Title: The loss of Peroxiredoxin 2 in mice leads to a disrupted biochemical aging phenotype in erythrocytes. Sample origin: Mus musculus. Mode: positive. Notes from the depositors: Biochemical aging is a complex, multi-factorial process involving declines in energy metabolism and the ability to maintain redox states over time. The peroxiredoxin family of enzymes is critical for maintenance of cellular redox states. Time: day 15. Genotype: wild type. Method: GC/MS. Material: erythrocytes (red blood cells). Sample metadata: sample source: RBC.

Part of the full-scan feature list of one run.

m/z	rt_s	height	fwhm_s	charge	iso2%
146.2	884	2.3e6	2	-	-
217.3	884	2.2e6	1	1	-
327.4	884	2.1e6	2	-	-
203.2	884	2.1e6	2	-	-
173.2	884	2.0e6	1	-	-
118.1	884	1.9e6	1	-	-
106.1	884	1.9e6	1	-	-
158.2	884	1.8e6	1	-	-
157.2	884	1.8e6	1	-	-
199.2	884	1.7e6	1	-	-
77.1	884	1.7e6	1	-	-
92.1	884	1.6e6	1	-	-
108.1	884	1.6e6	2	-	-
148.2	884	1.6e6	2	-	-
215.2	884	1.5e6	1	-	-
155.1	884	1.4e6	1	-	-
175.2	884	1.4e6	1	-	-
214.2	884	1.4e6	1	-	-
116.2	884	1.3e6	1	-	-
56.1	884	1.3e6	1	-	-
127.2	884	1.3e6	2	-	-
137.2	884	1.3e6	2	-	-
367.5	884	1.3e6	1	-	-
171.1	884	1.2e6	1	-	-
115.1	884	1.2e6	1	-	-
326.3	884	1.2e6	1	-	-
185.2	884	1.2e6	1	-	-
206.3	884	1.2e6	2	-	-
142.1	884	1.1e6	1	-	-
187.2	884	1.1e6	1	-	-
162.2	884	1.1e6	2	-	-
174.2	884	1.1e6	1	-	-
110.2	884	8.9e5	2	-	-
229.3	884	8.6e5	2	1	-
273.3	884	8.5e5	1	-	-
200.2	884	7.9e5	1	-	-
196.2	884	7.6e5	1	-	-
169.1	884	7.5e5	1	-	-
156.2	884	7.3e5	1	-	-
197.2	884	7.2e5	1	-	-
327.8	884	7.0e5	3	-	-
103.1	884	6.5e5	1	-	-
141.2	884	6.4e5	1	-	-
202.3	884	6.3e5	2	-	-
325.3	884	6.3e5	2	-	-
181.2	884	6.2e5	2	-	-
101.1	884	6.2e5	1	-	-
254.3	884	5.6e5	1	-	-
198.3	884	5.1e5	1	-	-
209.1	884	5.1e5	10	-	-
212.2	884	5.0e5	2	-	-
313.3	884	5.0e5	1	-	-
183.2	884	5.0e5	1	-	-
61.0	884	4.9e5	1	1	8
53.1	884	4.9e5	1	-	-
283.2	884	4.8e5	1	1	-
78.1	884	4.8e5	1	-	-
231.2	884	4.6e5	2	-	-
154.2	884	4.5e5	2	-	-
339.3	884	4.3e5	1	-	-
211.2	884	4.1e5	2	-	-
299.3	884	4.0e5	1	-	-
170.1	884	3.8e5	2	-	-
300.3	884	3.7e5	2	-	-
324.5	884	3.2e5	2	-	-
65.1	884	3.2e5	1	-	-
243.4	884	2.9e5	2	-	-
206.5	891	6.4e5	4	-	-
72.5	899	4.9e5	2	-	-
206.4	911	5.3e5	2	-	-
72.6	914	6.4e5	2	-	-
206.2	920	4.4e5	2	-	-
206.6	928	3.0e5	2	-	-
206.3	929	2.9e5	1	-	-
72.4	933	2.9e5	2	-	-
206.2	938	3.8e5	2	-	-
206.4	939	3.6e5	5	-	-
206.5	950	4.6e5	2	-	-
311.3	953	3.6e5	4	-	-
133.1	957	3.0e5	13	-	-
206.4	958	3.3e5	1	-	-
206.4	961	3.8e5	5	-	-
206.3	968	3.8e5	2	-	-
206.3	979	3.7e5	4	-	-
311.3	983	1.5e6	2	1	7
310.7	983	3.3e5	2	-	-
146.6	986	3.0e5	2	-	-
206.5	986	7.0e5	2	-	-
206.5	990	4.5e5	2	-	-
206.5	997	4.0e5	2	-	-
206.4	1011	4.1e5	4	-	-
206.5	1015	4.1e5	3	-	-
96.1	1019	3.2e5	3	-	-
206.5	1023	4.6e5	2	-	-
146.7	1026	3.0e5	2	-	-
206.2	1045	3.3e5	4	-	-
206.3	1056	4.1e5	2	-	-
206.2	1057	4.2e5	12	-	-
206.2	1070	3.8e5	4	-	-
146.6	1077	3.8e5	1	-	-
